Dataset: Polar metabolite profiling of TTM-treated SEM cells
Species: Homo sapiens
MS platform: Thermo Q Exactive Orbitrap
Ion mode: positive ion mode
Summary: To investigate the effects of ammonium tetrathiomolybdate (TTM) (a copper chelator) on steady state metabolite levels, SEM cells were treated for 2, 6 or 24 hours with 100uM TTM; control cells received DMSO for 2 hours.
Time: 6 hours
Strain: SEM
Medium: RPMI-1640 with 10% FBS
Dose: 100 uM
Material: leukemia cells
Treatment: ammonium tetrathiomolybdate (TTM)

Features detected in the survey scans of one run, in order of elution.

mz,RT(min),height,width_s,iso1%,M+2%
496.422,2.55,1.0e5,13,-,-
110.060,2.57,4.9e5,21,-,-
183.113,2.57,3.3e5,34,-,-
294.055,2.57,3.0e5,17,-,-
169.134,2.57,2.7e5,43,-,-
148.087,2.57,2.0e5,21,-,-
136.040,2.57,1.6e5,49,-,-
119.090,2.57,1.6e5,58,-,-
193.061,2.57,1.4e5,20,-,-
171.186,2.57,1.3e5,38,-,-
381.168,2.57,1.1e5,22,-,-
91.055,2.59,4.1e5,67,-,-
287.140,2.59,1.9e5,22,-,-
400.245,2.59,1.0e5,17,-,-
748.528,2.59,1.0e5,10,-,-
168.124,2.61,4.0e5,20,-,-
518.126,2.61,1.2e5,17,-,-
331.003,2.61,1.1e5,6,-,-
452.396,2.61,1.1e5,21,-,-
126.055,2.61,1.1e5,10,-,-
263.103,2.61,1.0e5,17,-,-
206.139,2.61,9.7e4,7,-,-
736.578,2.61,9.1e4,7,-,-
130.087,2.63,2.6e5,49,-,-
188.064,2.63,1.6e5,25,-,-
314.181,2.63,1.5e5,17,-,-
273.124,2.63,1.3e5,13,-,-
223.155,2.63,1.0e5,10,-,-
158.166,2.65,2.3e5,103,-,-
155.118,2.65,1.9e5,43,-,-
146.981,2.65,1.6e5,62,-,-
100.076,2.67,3.5e5,41,-,-
127.051,2.67,1.5e5,19,-,-
116.107,2.67,1.5e5,38,-,-
156.102,2.67,1.5e5,71,-,-
431.385,2.67,1.4e5,37,-,-
304.318,2.67,1.4e5,7,-,-
196.155,2.67,1.2e5,9,-,-
257.114,2.67,1.2e5,9,-,-
403.307,2.67,1.1e5,22,-,-
86.060,2.67,1.1e5,17,-,-
175.051,2.67,1.0e5,13,-,-
199.145,2.67,1.0e5,17,-,-
151.087,2.69,5.4e5,22,-,-
177.066,2.69,4.9e5,20,-,-
298.098,2.69,4.2e5,20,-,-
85.076,2.69,2.2e5,5,-,-
123.092,2.69,1.9e5,144,-,-
218.049,2.69,1.3e5,14,-,-
816.704,2.69,1.1e5,5,-,-
131.082,2.69,1.1e5,8,-,-
111.056,2.71,7.8e5,22,-,-
96.045,2.71,7.1e5,16,-,-
101.071,2.71,1.6e5,34,-,-
193.098,2.71,1.6e5,37,-,-
761.995,2.71,1.2e5,21,-,-
235.072,2.71,1.1e5,14,-,-
157.061,2.75,5.7e5,15,-,-
182.093,2.75,3.5e5,43,-,-
155.074,2.75,3.2e5,12,-,-
157.050,2.75,1.7e5,23,-,-
503.107,2.75,1.7e5,13,-,-
235.119,2.75,1.6e5,17,-,-
223.108,2.75,1.5e5,32,-,-
303.135,2.75,1.4e5,14,-,-
229.091,2.75,1.2e5,16,-,-
284.207,2.75,1.1e5,13,-,-
243.038,2.75,1.1e5,9,-,-
196.061,2.77,4.5e5,23,-,-
268.961,2.77,3.1e5,44,-,-
349.111,2.77,2.8e5,29,-,-
343.006,2.77,2.5e5,15,-,-
154.087,2.77,2.3e5,68,-,-
163.087,2.77,1.7e5,23,-,-
335.342,2.77,1.4e5,43,-,-
207.160,2.77,9.7e4,14,-,-
109.076,2.79,9.2e5,24,-,-
476.079,2.79,2.8e5,19,-,-
208.155,2.79,2.1e5,27,-,-
164.082,2.79,1.9e5,25,-,-
352.061,2.79,1.9e5,23,-,-
304.286,2.79,1.8e5,27,-,-
185.064,2.79,1.6e5,15,-,-
445.384,2.79,1.6e5,57,-,-
124.063,2.79,1.4e5,16,-,-
449.338,2.79,1.2e5,21,-,-
214.108,2.79,1.2e5,9,-,-
233.093,2.79,1.1e5,10,-,-
75.056,2.79,9.9e4,13,-,-
184.097,2.81,3.0e5,24,-,-
166.087,2.81,3.0e5,21,-,-
89.108,2.81,1.8e5,65,-,-
192.066,2.81,1.6e5,25,-,-
238.071,2.81,1.2e5,27,-,-
156.079,2.82,6.8e5,15,-,-
178.098,2.82,6.6e5,21,-,-
108.068,2.82,6.1e5,19,-,-
90.055,2.82,2.5e5,16,-,-
120.048,2.82,2.1e5,14,-,-
194.045,2.82,1.7e5,31,-,-
